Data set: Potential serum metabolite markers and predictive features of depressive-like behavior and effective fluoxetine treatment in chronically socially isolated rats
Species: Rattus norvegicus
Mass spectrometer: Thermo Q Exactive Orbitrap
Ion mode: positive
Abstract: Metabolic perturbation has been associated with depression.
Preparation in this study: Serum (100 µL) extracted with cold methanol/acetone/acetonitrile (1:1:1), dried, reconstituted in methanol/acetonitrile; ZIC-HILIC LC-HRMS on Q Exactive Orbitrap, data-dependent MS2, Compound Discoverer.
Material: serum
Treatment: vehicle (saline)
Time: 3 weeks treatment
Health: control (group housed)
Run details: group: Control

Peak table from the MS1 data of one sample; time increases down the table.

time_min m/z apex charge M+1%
26.68 112.050 1.6e5 - -
26.68 106.052 4.9e4 - -
26.68 83.040 4.2e4 - -
26.68 100.079 3.1e4 - -
26.68 96.057 2.5e4 - -
26.68 254.094 2.1e4 - -
26.79 200.237 1.9e4 - -
27.01 104.070 2.2e5 - -
27.01 83.077 1.9e4 - -
27.06 130.086 3.4e5 - -
27.06 74.060 2.4e5 - -
27.12 84.057 5.7e5 - -
27.12 133.063 2.7e4 - -
27.12 192.944 2.2e4 - -
27.17 64.016 6.1e5 - -
27.17 60.045 3.6e5 - -
27.23 144.982 9.0e5 - -
27.23 88.039 4.1e5 - -
27.23 83.080 4.7e4 - -
27.28 118.086 9.6e5 - -
27.28 83.058 4.9e5 - -
27.28 222.114 4.6e4 - -
27.28 133.063 2.8e4 - -
27.28 68.050 2.0e4 - -
27.34 105.042 5.4e5 - -
27.45 105.042 5.2e5 - -
27.45 64.016 4.8e5 - -
27.45 83.052 7.8e4 - -
27.51 83.080 7.4e4 - -
27.51 83.039 4.7e4 - -
27.62 105.953 1.9e4 - -
27.67 74.096 7.6e5 - -
27.67 60.045 6.0e5 - -
27.67 84.081 5.5e5 - -
27.67 240.106 2.9e4 - -
27.84 79.042 7.8e4 - -
27.84 79.990 2.4e4 - -
27.84 95.056 2.0e4 - -
27.89 118.086 1.1e6 - -
27.89 132.102 7.7e5 - -
27.89 88.039 5.2e5 - -
27.89 108.068 3.7e5 - -
27.89 79.029 3.5e5 - -
27.89 72.081 2.0e5 - -
27.89 154.990 1.1e5 - -
27.89 129.138 2.4e4 - -
27.89 174.149 1.8e4 - -
27.95 60.045 7.6e5 - -
27.95 64.016 4.5e5 - -
27.95 120.065 3.3e4 - -
28.17 83.040 6.9e4 - -
28.17 385.349 2.1e4 - -
28.23 61.040 1.4e6 - -
28.23 88.039 5.4e5 - -
28.23 108.068 3.8e5 - -
28.23 102.091 2.2e5 - -
28.23 100.072 4.1e4 - -
28.23 165.925 2.9e4 - -
28.28 67.042 2.2e5 1 6
28.28 131.533 2.8e4 - -
28.28 822.750 1.9e4 - -
28.28 81.053 1.8e4 - -
28.34 83.080 7.6e4 - -
28.39 82.048 3.2e5 - -
28.39 81.042 5.8e4 - -
28.39 130.533 1.9e4 - -
28.45 84.081 7.4e5 - -
28.45 130.086 3.9e5 - -
28.45 61.041 2.1e4 - -
28.51 83.052 1.3e5 - -
28.51 61.048 4.2e4 - -
28.51 810.597 3.2e4 - -
28.51 109.521 2.1e4 - -
28.62 74.096 4.5e5 - -
28.62 110.020 2.2e5 - -
28.67 88.039 5.7e5 - -
28.67 82.048 2.9e5 - -
28.67 786.597 2.2e4 - -
28.73 84.057 8.5e5 1 6
28.73 84.081 6.8e5 - -
28.73 146.117 2.9e4 - -
28.73 110.522 2.9e4 - -
28.73 130.065 2.1e4 - -
28.73 174.953 1.9e4 - -
28.73 83.109 1.9e4 - -
28.78 60.045 1.4e6 1 4
28.78 74.096 8.6e5 - -
28.78 102.066 3.5e5 - -
28.78 114.055 1.4e5 - -
28.78 101.073 7.2e4 - -
28.78 83.050 4.8e4 - -
28.78 182.009 3.9e4 - -
28.78 131.162 3.3e4 - -
28.78 136.021 3.3e4 - -
28.78 782.565 3.1e4 - -
28.78 215.979 3.0e4 - -
28.78 232.988 3.0e4 - -
28.78 191.962 2.6e4 - -
28.78 230.915 2.3e4 - -
28.78 89.079 2.2e4 - -
28.78 72.044 2.0e4 - -
28.84 101.071 1.5e5 - -
28.84 128.107 1.2e5 - -
28.84 83.052 1.0e5 - -
28.84 83.068 1.0e5 - -
28.84 145.049 9.1e4 - -
28.84 124.089 7.0e4 - -
28.84 141.102 5.4e4 - -
28.84 117.102 3.9e4 - -
28.84 133.063 3.2e4 - -
28.84 137.101 2.4e4 - -
28.84 83.087 2.2e4 - -
28.84 309.226 1.9e4 - -
28.90 88.039 6.3e5 - -
28.95 228.268 2.8e4 - -
28.95 130.050 2.5e4 - -
28.95 143.081 1.9e4 - -
29.01 60.045 1.2e6 - -
29.01 132.102 8.2e5 - -
29.01 127.039 3.2e4 - -
29.01 62.037 2.5e4 - -
29.07 84.057 7.4e5 - -
29.07 758.566 4.3e4 1 54
29.07 199.975 2.5e4 - -
29.12 118.086 1.1e6 - -
29.12 83.058 7.3e5 - -
29.12 88.039 6.3e5 - -
29.12 74.096 5.4e5 - -
29.12 86.096 5.0e5 - -
29.12 130.086 4.3e5 - -
29.12 72.081 2.1e5 - -
29.12 83.068 1.4e5 - -
29.12 213.982 8.9e4 - -
29.12 172.956 6.4e4 - -
29.12 238.104 4.6e4 - -
29.12 90.977 2.1e4 - -
29.12 447.345 2.0e4 - -
29.12 283.262 1.9e4 - -
29.18 162.112 2.2e4 - -
29.24 132.102 8.4e5 - -
29.29 72.081 1.8e5 - -
29.29 83.080 8.8e4 - -
29.29 106.052 4.8e4 - -
29.35 83.039 6.4e4 - -
29.35 83.067 5.3e4 - -
29.41 83.071 6.9e4 - -
29.46 88.039 5.3e5 - -
29.52 61.040 1.4e6 - -
29.52 84.057 7.1e5 - -
29.52 133.063 2.6e4 - -
29.58 83.040 5.9e4 - -
29.64 61.040 1.3e6 - -
29.64 83.052 8.2e4 - -
29.64 83.081 5.6e4 - -
29.81 118.086 1.1e6 - -
29.81 130.086 4.2e5 - -
29.81 124.089 2.6e4 - -
29.81 184.933 2.1e4 - -
29.87 74.096 3.2e5 - -
29.98 83.042 5.1e4 - -
29.98 133.063 2.3e4 - -
30.04 83.081 6.0e4 - -
30.15 104.107 1.3e6 - -
30.27 72.081 1.4e5 - -
30.38 390.336 1.9e5 1 30
30.38 368.352 1.3e5 1 25
30.38 371.370 6.0e4 - -
30.50 88.039 6.4e5 - -
30.50 130.086 4.3e5 - -
30.50 74.096 3.9e5 - -
30.50 72.081 1.5e5 1 8
30.50 118.122 9.6e4 - -
30.50 129.138 3.6e4 - -
30.50 87.100 3.2e4 - -
30.50 156.042 2.3e4 - -
30.50 94.065 2.2e4 - -
30.56 108.068 3.8e5 - -
30.56 106.052 3.9e4 - -
30.86 118.086 8.7e5 - -
30.86 342.336 6.2e5 1 24
30.86 84.057 4.6e5 - -
30.86 60.045 4.5e5 - -
30.86 366.336 3.6e5 1 25
30.86 370.367 2.8e5 - -
30.86 67.042 1.5e5 1 5
30.86 106.052 3.4e4 - -
30.86 340.320 2.8e4 - -
30.86 416.351 2.2e4 - -
30.91 64.016 2.6e5 - -
30.91 83.081 5.0e4 - -
31.09 88.039 6.8e5 - -
31.09 74.096 3.1e5 - -
31.09 123.080 2.6e4 - -
31.33 130.086 4.5e5 - -
31.33 72.081 1.3e5 - -
31.33 83.068 7.8e4 - -
31.33 83.052 6.7e4 - -
31.57 342.336 6.3e5 1 24
31.57 60.045 4.5e5 - -
31.57 366.336 3.6e5 1 27
31.57 370.367 3.0e5 - -
31.57 118.122 1.3e5 - -
31.57 391.339 5.8e4 - -
31.57 106.052 4.3e4 - -
31.57 340.320 2.3e4 - -
31.63 84.057 4.2e5 - -
31.63 83.069 5.0e4 - -
31.63 81.047 4.1e4 - -
31.63 124.089 1.8e4 - -
31.69 83.082 2.6e4 - -
31.75 88.039 6.9e5 - -
31.75 83.058 3.7e5 - -
31.75 133.063 2.6e4 - -
31.80 108.068 3.3e5 - -
31.86 83.040 4.1e4 - -
32.10 130.086 3.6e5 - -
32.10 133.063 1.9e4 - -
32.10 83.082 1.9e4 - -
32.28 83.080 4.7e4 - -
32.39 84.057 4.6e5 - -
32.57 118.086 7.4e5 - -
32.57 60.045 4.5e5 - -
32.57 74.096 2.8e5 - -
32.63 88.039 7.0e5 - -
32.63 83.058 3.8e5 - -
32.69 104.107 1.1e6 - -
32.75 118.086 6.6e5 - -
